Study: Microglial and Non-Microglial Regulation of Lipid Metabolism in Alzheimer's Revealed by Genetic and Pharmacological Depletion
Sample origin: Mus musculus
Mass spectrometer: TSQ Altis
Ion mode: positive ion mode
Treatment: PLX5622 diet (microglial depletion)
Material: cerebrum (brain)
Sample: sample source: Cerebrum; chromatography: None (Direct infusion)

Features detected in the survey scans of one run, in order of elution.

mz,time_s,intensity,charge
919.3,367,5.9e4,-
968.4,367,4.8e4,-
625.9,367,4.1e4,-
651.0,368,1.0e5,-
729.7,368,7.4e4,-
607.5,368,7.4e4,-
893.7,368,7.2e4,-
663.2,368,7.0e4,-
927.6,368,6.1e4,-
934.9,368,5.4e4,-
992.7,368,4.4e4,-
988.2,368,4.1e4,-
699.0,369,8.3e4,-
704.9,369,8.0e4,-
728.9,369,7.6e4,-
684.2,369,7.5e4,-
634.5,369,7.4e4,-
921.0,369,5.0e4,-
648.7,370,7.9e4,-
702.8,370,7.4e4,-
894.9,370,7.3e4,-
663.7,370,7.0e4,-
667.8,370,6.8e4,-
923.7,370,5.3e4,-
933.6,370,4.4e4,-
942.9,370,4.3e4,-
749.1,370,1.7e5,-
873.0,370,7.4e4,1
910.6,370,7.0e4,-
691.0,370,7.0e4,-
823.9,370,6.8e4,-
874.8,370,6.7e4,-
912.3,370,6.6e4,-
614.7,370,6.4e4,-
604.6,370,6.1e4,-
994.6,370,5.0e4,-
971.8,370,4.8e4,-
936.0,370,4.8e4,-
621.1,371,7.1e4,-
643.4,371,7.1e4,-
727.0,372,6.4e4,-
618.0,372,5.7e4,-
982.3,372,4.0e4,-
688.4,373,1.5e5,-
978.2,373,1.3e5,-
729.3,373,7.7e4,-
678.8,373,6.1e4,-
871.7,373,5.6e4,-
646.0,373,4.8e4,-
998.0,373,3.1e4,-
688.0,374,1.2e5,-
615.1,374,6.7e4,-
650.5,374,6.2e4,-
601.8,374,5.8e4,-
907.0,374,5.1e4,-
995.5,374,4.5e4,-
710.8,374,1.7e5,1
629.4,374,1.1e5,-
641.3,374,7.8e4,-
667.2,374,7.6e4,-
671.6,374,7.2e4,-
652.3,374,6.2e4,-
971.2,374,5.7e4,-
731.2,375,1.2e5,-
880.3,375,9.1e4,-
716.6,375,8.6e4,-
687.1,375,8.4e4,-
659.4,375,7.2e4,-
892.2,375,7.2e4,-
662.5,375,7.1e4,-
714.9,375,7.0e4,-
665.1,375,6.3e4,-
917.4,375,6.1e4,-
642.5,375,5.6e4,-
920.1,375,5.4e4,-
635.1,375,5.3e4,-
945.5,375,5.2e4,-
991.9,375,4.9e4,-
678.0,375,4.7e4,-
933.0,375,3.5e4,-
717.5,376,9.6e4,-
627.1,376,6.1e4,-
933.9,376,5.2e4,-
939.0,376,5.1e4,-
909.2,376,3.7e4,-
968.9,376,3.2e4,-
612.8,377,8.2e4,-
615.4,377,8.0e4,-
878.9,377,7.2e4,-
984.5,377,7.1e4,-
611.7,377,6.4e4,-
885.7,377,6.0e4,-
935.6,377,5.6e4,-
971.5,377,5.5e4,-
982.6,377,5.5e4,-
973.5,377,5.1e4,-
666.7,377,4.7e4,-
685.1,377,4.5e4,-
977.0,377,3.6e4,-
831.1,378,1.1e5,-
619.0,378,8.7e4,-
918.7,378,5.0e4,-
962.0,378,4.6e4,-
989.1,378,3.9e4,-
750.2,378,1.0e5,-
955.1,378,3.8e4,-
672.0,379,1.7e5,-
751.1,379,1.2e5,-
709.8,379,1.1e5,-
891.7,379,6.0e4,-
901.4,379,5.5e4,-
954.6,379,5.5e4,-
931.1,379,4.9e4,-
964.9,379,4.7e4,-
703.6,380,7.8e4,-
914.8,380,6.5e4,-
616.9,380,6.3e4,-
620.9,380,6.2e4,-
643.9,380,5.9e4,-
930.5,380,5.3e4,-
928.9,380,3.9e4,-
978.3,380,2.6e4,-
730.7,381,1.4e5,-
872.3,381,1.0e5,-
932.4,381,6.3e4,-
702.9,381,6.2e4,-
937.6,381,5.8e4,1
947.2,381,5.1e4,-
625.1,381,5.0e4,-
645.2,381,5.0e4,-
997.1,381,4.3e4,-
779.0,382,1.9e5,-
749.9,382,1.2e5,-
654.1,382,9.8e4,-
635.4,382,6.6e4,-
728.9,382,5.6e4,-
924.9,382,5.5e4,1
957.5,382,4.6e4,-
985.5,382,4.1e4,-
991.0,382,3.4e4,-
668.5,382,2.2e5,-
667.3,382,1.7e5,-
853.5,382,9.8e4,-
720.6,382,9.8e4,-
869.2,382,9.3e4,1
652.3,382,6.4e4,-
630.7,382,5.8e4,-
995.4,382,4.6e4,-
911.2,382,4.0e4,-
689.1,383,9.8e4,-
602.6,383,5.1e4,-
662.0,383,4.9e4,-
995.8,383,3.1e4,-
937.9,383,2.9e4,-
603.7,384,6.8e4,-
609.6,384,5.8e4,-
961.6,384,5.1e4,-
893.5,385,8.0e4,-
647.9,385,6.2e4,-
604.8,385,5.4e4,-
913.0,385,5.0e4,-
628.9,385,4.2e4,-
921.5,386,2.1e5,-
944.0,386,4.8e4,-
627.3,386,1.9e5,1
641.8,386,6.0e4,-
659.9,386,4.6e4,-
745.2,387,7.9e4,-
879.9,387,5.9e4,-
661.0,387,5.4e4,-
932.6,387,4.9e4,-
646.8,387,4.6e4,-
927.0,387,4.5e4,-
973.1,387,3.6e4,-
623.4,388,2.2e5,-
888.7,388,1.4e5,1
999.3,388,8.4e4,-
933.6,388,6.0e4,-
907.2,388,5.1e4,-
922.2,388,4.5e4,-
645.9,388,4.4e4,-
640.9,388,3.2e4,-
600.3,389,2.4e5,-
873.1,389,8.5e4,-
608.5,389,4.8e4,-
957.0,389,3.5e4,-
639.9,389,2.4e4,-
666.1,390,9.7e4,-
846.3,390,8.2e4,-
950.5,390,7.8e4,1
924.0,390,1.2e5,-
672.4,390,7.6e4,-
936.6,390,6.9e4,-
910.7,390,5.7e4,-
946.3,390,4.5e4,-
872.0,390,4.3e4,-
991.0,390,3.9e4,-
966.2,390,3.8e4,-
894.9,391,1.7e5,-
895.4,391,1.5e5,-
